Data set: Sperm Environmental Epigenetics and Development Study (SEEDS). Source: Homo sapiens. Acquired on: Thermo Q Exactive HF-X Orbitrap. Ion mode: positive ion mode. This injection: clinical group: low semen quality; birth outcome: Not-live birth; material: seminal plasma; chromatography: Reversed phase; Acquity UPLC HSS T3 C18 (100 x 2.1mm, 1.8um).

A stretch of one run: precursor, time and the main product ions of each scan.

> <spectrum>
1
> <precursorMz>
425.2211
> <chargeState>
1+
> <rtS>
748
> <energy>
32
229.046; 7
241.072; 4
249.079; 4
267.088; 8
285.103; 5
305.174; 8
331.146; 6
349.146; 13
356.126; 13
357.167; 10
375.182; 47
389.122; 3
393.196; 100
407.200; 2
411.204; 35
END

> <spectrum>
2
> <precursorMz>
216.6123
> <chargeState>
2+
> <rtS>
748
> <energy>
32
58.960; 10
70.958; 10
72.937; 13
73.065; 13
81.069; 5
84.959; 6
90.947; 8
90.986; 7
95.048; 9
99.081; 100
126.983; 7
133.064; 5
135.079; 5
144.995; 5
160.915; 9
161.094; 14
170.957; 7
171.008; 11
174.933; 15
175.111; 6
185.065; 12
186.969; 31
188.024; 16
188.966; 19
189.021; 71
189.088; 10
189.125; 10
199.109; 9
202.964; 49
203.025; 9
206.978; 13
207.606; 18
209.125; 16
209.620; 6
216.613; 17
220.903; 7
END

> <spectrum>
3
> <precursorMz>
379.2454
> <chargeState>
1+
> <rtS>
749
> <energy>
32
361.235; 9
379.245; 100
END

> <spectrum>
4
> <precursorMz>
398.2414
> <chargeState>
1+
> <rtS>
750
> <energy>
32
334.262; 1
398.242; 100
END

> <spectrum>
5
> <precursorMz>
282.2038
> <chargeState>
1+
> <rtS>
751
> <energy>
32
134.096; 3
250.178; 100
250.237; 4
253.883; 3
282.206; 80
END

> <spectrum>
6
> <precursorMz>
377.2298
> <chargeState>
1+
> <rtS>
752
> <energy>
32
80.948; 10
119.086; 11
135.079; 13
161.095; 11
171.115; 10
172.046; 14
262.277; 10
274.271; 10
303.188; 14
305.183; 11
323.200; 26
341.211; 75
349.409; 13
359.219; 100
END

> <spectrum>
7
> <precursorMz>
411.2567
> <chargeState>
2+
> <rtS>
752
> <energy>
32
67.054; 4
70.065; 8
72.081; 5
81.070; 8
95.086; 4
109.064; 4
112.087; 5
114.103; 25
132.085; 3
148.839; 4
183.604; 4
210.562; 3
236.156; 5
262.682; 4
279.175; 4
297.185; 5
307.210; 6
314.212; 4
353.237; 16
353.740; 5
362.246; 100
362.343; 7
362.748; 43
371.251; 39
371.755; 18
379.181; 16
380.257; 10
380.757; 9
384.240; 11
393.245; 8
402.255; 6
409.155; 4
441.317; 4
445.318; 5
577.868; 4
689.759; 3
END

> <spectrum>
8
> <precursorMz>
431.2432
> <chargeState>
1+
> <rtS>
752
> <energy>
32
81.070; 32
91.055; 37
371.148; 42
377.210; 34
395.219; 100
399.186; 55
408.738; 58
413.235; 66
417.190; 36
END

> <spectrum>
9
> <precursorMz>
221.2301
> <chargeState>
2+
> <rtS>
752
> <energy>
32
57.070; 22
58.065; 7
71.086; 17
83.086; 7
84.960; 32
85.101; 10
90.977; 11
93.603; 13
95.085; 15
99.080; 19
102.115; 10
109.101; 11
112.112; 59
118.980; 13
119.086; 12
123.044; 7
129.139; 100
130.143; 7
144.996; 27
146.165; 17
149.021; 7
156.994; 9
161.012; 27
161.097; 6
163.006; 76
175.005; 55
188.918; 7
189.009; 8
203.222; 44
207.012; 14
296.294; 12
END

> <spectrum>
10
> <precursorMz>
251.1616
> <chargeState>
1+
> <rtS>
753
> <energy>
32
80.948; 4
81.070; 3
84.960; 6
98.984; 100
99.080; 5
139.075; 3
143.002; 3
161.011; 9
170.998; 2
173.011; 17
174.994; 10
188.972; 8
191.024; 3
191.064; 3
206.979; 14
218.978; 4
219.018; 7
236.993; 8
END

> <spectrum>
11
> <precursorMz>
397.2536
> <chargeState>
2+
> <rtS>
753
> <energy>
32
84.080; 58
90.550; 36
94.496; 38
183.446; 41
348.241; 89
379.186; 100
439.999; 43
676.078; 51
END

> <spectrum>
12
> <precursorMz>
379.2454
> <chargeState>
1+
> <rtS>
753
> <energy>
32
298.991; 9
339.190; 15
361.242; 19
379.246; 100
END
